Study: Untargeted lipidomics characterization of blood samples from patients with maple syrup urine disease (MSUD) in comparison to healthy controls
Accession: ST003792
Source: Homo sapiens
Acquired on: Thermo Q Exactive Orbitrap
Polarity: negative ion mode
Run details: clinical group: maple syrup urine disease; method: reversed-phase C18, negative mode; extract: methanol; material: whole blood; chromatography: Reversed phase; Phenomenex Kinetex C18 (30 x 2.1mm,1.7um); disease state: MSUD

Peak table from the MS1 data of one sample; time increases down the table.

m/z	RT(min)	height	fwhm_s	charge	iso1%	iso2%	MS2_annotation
695.4658	3.01	6.1e6	3	1	43	-	PA 36:4, C39H69O8P [M-H]-
519.3477	3.01	6.4e5	4	1	35	8
439.3792	3.01	3.9e5	4	1	28	-
822.5293	3.01	3.2e5	3	1	52	-
745.4797	3.01	2.4e5	3	-	-	-
759.5658	3.02	1.7e7	3	1	45	-
671.4659	3.02	1.0e7	3	1	42	9	PA 34:2, C37H69O8P [M-H]-
564.3440	3.02	9.1e6	3	1	37	7
760.5134	3.02	6.6e6	3	1	45	-
721.4810	3.02	2.1e6	4	1	46	-
845.5068	3.02	7.3e5	3	-	-	-
685.5274	3.02	4.9e5	3	1	48	-
856.5119	3.02	4.7e5	3	-	-	-
909.5490	3.02	4.6e5	3	1	47	-
1285.7627	3.02	4.1e5	3	-	-	-
734.4619	3.02	3.1e5	3	-	-	-
346.1770	3.02	2.5e5	3	-	-	-
885.5497	3.04	3.4e7	3	1	51	15
834.5290	3.04	2.7e7	3	1	56	-
1483.0008	3.04	3.7e5	3	1	108	-
1225.7414	3.04	3.5e5	3	1	62	-
810.5291	3.05	1.1e8	4	1	49	-
786.5290	3.05	2.6e7	4	1	47	-	PS 36:2, C42H78NO10P [M-H]-
861.5497	3.05	4.2e6	4	1	53	-	PI 36:2, C45H83O13P [M-H]-
697.4805	3.05	2.9e6	4	1	44	-	PA 36:3, C39H71O8P [M-H]-
832.5113	3.05	1.1e6	4	1	43	-
911.5650	3.05	1.1e6	4	1	57	-
748.5176	3.05	4.1e5	4	-	-	-
811.4531	3.05	3.7e5	4	-	-	-
910.4556	3.05	2.6e5	4	1	55	-
811.5962	3.05	1.9e5	4	-	-	-
836.5441	3.07	3.6e7	4	1	50	-
747.5659	3.07	9.0e6	3	1	43	11
824.5444	3.07	1.6e6	4	1	43	-	C45H79NO10P-
339.3266	3.07	1.5e6	4	1	21	-
785.5813	3.07	4.8e5	4	-	-	-
312.1721	3.07	4.6e5	11	-	-	-
679.4713	3.07	4.1e5	5	1	44	-
1499.0796	3.07	2.9e5	3	-	-	-
445.3686	3.07	2.7e5	5	-	-	-
